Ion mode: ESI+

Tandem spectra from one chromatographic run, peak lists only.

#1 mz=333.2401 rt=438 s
# peak_mz	Abund %
58.907	6
62.982	7
71.086	6
90.977	12
101.112	6
103.057	6
128.954	8
129.988	34
135.003	15
149.060	13
184.889	8
197.976	7
264.869	14
333.241	100

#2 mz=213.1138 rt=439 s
# peak_mz	Abund %
82.945	7
88.076	35
88.953	8
131.929	6
138.021	5
149.012	9
149.941	7
191.879	6
213.113	100

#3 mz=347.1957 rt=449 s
# peak_mz	Abund %
74.027	6
80.948	36
90.977	56
136.837	6
300.944	7
347.196	100

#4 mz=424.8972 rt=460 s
# peak_mz	Abund %
65.921	4
89.044	4
90.977	100
96.037	5
164.206	5
166.811	5
220.935	61
275.271	5
288.922	38

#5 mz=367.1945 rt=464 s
# peak_mz	Abund %
56.965	7
57.071	2
129.892	2
184.889	11
228.909	2
367.195	100

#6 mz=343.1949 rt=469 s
# peak_mz	Abund %
56.965	4
105.034	5
140.068	7
162.908	5
163.076	6
343.194	100

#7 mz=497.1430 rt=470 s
# peak_mz	Abund %
66.899	5
89.060	29
90.977	73
94.052	5
145.896	6
264.712	7
349.212	100
384.858	7
411.404	8
455.258	8
469.032	8

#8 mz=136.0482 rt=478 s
# peak_mz	Abund %
71.029	16
95.061	12
104.082	8
109.076	18
136.049	100

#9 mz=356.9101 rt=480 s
# peak_mz	Abund %
80.948	4
90.977	100
220.934	46
288.923	18
296.751	4

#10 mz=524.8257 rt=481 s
# peak_mz	Abund %
90.977	8
184.889	100
252.876	59
320.864	24
390.464	6
429.502	6

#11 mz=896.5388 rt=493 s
# peak_mz	Abund %
86.097	76
138.900	6
146.982	100
299.157	7
645.486	13
646.495	8
670.407	9
677.269	7
769.478	15
828.557	14

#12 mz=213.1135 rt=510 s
# peak_mz	Abund %
88.076	16
108.038	3
127.022	3
145.043	4
213.114	100

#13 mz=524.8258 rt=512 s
# peak_mz	Abund %
184.889	100
252.876	75
273.704	6
320.864	35
388.849	7
486.448	6
